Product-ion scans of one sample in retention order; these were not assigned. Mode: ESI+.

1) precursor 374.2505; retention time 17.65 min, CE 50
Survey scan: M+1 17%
228.4181 100
70.0653 35
84.0808 23
52.1805 17
61.3287 17
62.4910 16

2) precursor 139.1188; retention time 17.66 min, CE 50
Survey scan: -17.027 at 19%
92.1102 100
70.0654 66
47.6511 63
127.2144 60
83.1459 57
58.4447 54
47.2438 52

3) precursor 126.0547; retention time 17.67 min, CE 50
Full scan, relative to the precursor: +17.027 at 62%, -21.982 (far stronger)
126.0551 100
68.8912 28

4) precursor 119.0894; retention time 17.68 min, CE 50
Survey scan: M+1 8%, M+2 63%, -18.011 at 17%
73.0839 100
56.0579 56
72.0806 51
47.9139 42

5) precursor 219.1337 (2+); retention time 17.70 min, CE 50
74.0600 100
60.0444 90
86.0962 65
228.4129 62
84.0807 57
72.0806 51
312.7554 27
70.0653 26
173.1285 24
99.3322 23
76.6179 23
67.5407 22
87.4336 20
129.8813 19

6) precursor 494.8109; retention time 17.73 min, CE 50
228.4290 100
228.3987 61
121.6965 39
61.2862 37
280.7646 37
115.5274 37
92.7978 34
160.0988 33
117.6012 30

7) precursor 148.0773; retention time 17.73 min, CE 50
84.0445 100
85.0840 81
56.0493 43
45.3314 27
82.6566 27
78.7465 25
45.3815 24

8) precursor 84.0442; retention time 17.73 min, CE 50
56.0494 100
84.0441 41

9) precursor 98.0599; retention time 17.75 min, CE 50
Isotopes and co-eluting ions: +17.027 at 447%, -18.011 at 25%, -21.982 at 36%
70.0652 100
98.0602 36

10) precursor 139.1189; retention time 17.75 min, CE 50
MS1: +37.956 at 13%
70.0651 100
92.1103 81

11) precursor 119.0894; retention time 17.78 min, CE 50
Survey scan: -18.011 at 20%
73.0841 100
72.0809 64
102.6118 56
95.6475 55
48.0076 55
81.6175 53

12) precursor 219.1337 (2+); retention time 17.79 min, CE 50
74.0596 100
86.0966 74
60.0444 68
228.4123 64
84.0807 43
72.0809 40
56.0494 28
372.2779 25
76.2246 24
95.0580 22
52.9673 22
116.1975 21
62.0879 20
51.4716 20
247.7631 19

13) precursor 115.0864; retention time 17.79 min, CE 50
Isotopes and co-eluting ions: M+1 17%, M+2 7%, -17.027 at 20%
70.0650 100
115.0865 9
84.3379 3
53.6251 3
62.9287 3
43.7288 3
47.6858 2

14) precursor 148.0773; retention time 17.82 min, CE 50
84.0440 100
85.0841 81
56.0494 61
102.0552 55
44.0676 44

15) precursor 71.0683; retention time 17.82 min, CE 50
71.0683 100
64.9767 7
55.0543 7
54.9632 6

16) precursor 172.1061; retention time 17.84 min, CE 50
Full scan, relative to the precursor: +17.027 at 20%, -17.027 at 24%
126.1012 100
48.9171 64
123.9059 63
71.2542 62
130.8192 57

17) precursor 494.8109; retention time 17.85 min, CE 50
228.4171 100
79.6609 27
92.7214 25
323.6862 24
264.1034 22

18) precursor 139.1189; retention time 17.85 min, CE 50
47.3265 100
111.5823 85
79.7053 76
121.4197 74
46.5568 74
121.9599 74
63.7667 73
71.9722 73
68.4974 70

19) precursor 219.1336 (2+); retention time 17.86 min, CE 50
74.0600 100
60.0444 68
86.0965 60
228.4071 44
72.0807 34
84.0808 25
86.6412 24
132.1023 22
69.2705 20
289.4391 18
248.9283 18
131.8121 17
370.5986 17

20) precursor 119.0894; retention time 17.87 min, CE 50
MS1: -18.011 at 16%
73.0838 100
72.0807 54
91.0544 53
115.9142 41

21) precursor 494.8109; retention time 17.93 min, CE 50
228.4174 100
137.4257 12
254.5897 11
266.6936 11

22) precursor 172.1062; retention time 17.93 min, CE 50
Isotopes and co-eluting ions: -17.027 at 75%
126.1013 100
74.8924 51
79.0844 47
68.0961 47

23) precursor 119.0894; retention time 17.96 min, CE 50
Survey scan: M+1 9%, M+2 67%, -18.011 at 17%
73.0842 100
91.0538 39
66.0034 32
72.0808 30

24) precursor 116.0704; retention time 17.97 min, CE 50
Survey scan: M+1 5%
70.0650 100
116.0704 22

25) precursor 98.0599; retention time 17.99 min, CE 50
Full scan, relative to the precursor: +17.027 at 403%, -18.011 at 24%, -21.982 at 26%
70.0650 100
98.0598 56

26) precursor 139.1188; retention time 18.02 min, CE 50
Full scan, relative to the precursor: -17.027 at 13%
92.1099 100
70.0648 94
54.1569 74

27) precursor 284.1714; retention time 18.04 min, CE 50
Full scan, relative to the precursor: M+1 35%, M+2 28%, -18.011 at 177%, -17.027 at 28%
228.4271 100
110.0713 70
156.0766 62
57.1500 53
134.6781 53
228.4033 49
51.3401 46
63.9339 44
58.1047 43

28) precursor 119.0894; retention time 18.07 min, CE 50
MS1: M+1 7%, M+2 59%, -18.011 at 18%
73.0842 100
82.6402 52
52.3915 49
59.0208 47

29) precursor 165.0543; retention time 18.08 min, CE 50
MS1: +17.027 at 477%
95.0490 100
123.0439 99
55.9532 39
120.0808 36

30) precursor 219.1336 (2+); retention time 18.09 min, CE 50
74.0601 100
228.4117 55
60.0443 54
86.0962 49
91.2886 22
76.3146 21
132.1016 21
138.6423 21
95.9591 20
105.8097 19

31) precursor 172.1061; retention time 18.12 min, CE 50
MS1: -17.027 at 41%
126.1011 100
54.9145 40
149.7701 39
69.4787 39
69.8129 35
85.2225 35
42.4642 33
81.2952 32

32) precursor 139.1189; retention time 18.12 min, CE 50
92.1099 100
119.0505 70
57.0559 60

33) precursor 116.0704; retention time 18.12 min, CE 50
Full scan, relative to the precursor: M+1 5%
70.0650 100
116.0705 22

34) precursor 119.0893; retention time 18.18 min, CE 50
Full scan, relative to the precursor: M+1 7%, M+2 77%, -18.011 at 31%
73.0840 100
99.0877 50
69.9916 48
71.0102 43

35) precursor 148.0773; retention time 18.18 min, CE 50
84.0443 100
85.0842 55
85.0383 29
110.0319 29

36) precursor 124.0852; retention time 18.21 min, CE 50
124.0865 100
67.3889 41
49.7772 40
89.8219 40

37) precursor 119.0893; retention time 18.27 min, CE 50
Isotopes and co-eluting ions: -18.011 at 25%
91.0539 100
93.5869 85
41.3309 74
42.5534 71

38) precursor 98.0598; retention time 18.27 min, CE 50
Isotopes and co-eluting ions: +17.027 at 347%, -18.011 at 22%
70.0650 100
98.0600 38

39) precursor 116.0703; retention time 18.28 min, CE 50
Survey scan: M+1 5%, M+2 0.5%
70.0650 100
116.0704 23

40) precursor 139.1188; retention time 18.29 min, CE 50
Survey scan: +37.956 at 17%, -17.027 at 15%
92.1105 100
139.1227 97
95.9376 86
108.9479 74

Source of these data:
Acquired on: Thermo Orbitrap Exploris 240
Sample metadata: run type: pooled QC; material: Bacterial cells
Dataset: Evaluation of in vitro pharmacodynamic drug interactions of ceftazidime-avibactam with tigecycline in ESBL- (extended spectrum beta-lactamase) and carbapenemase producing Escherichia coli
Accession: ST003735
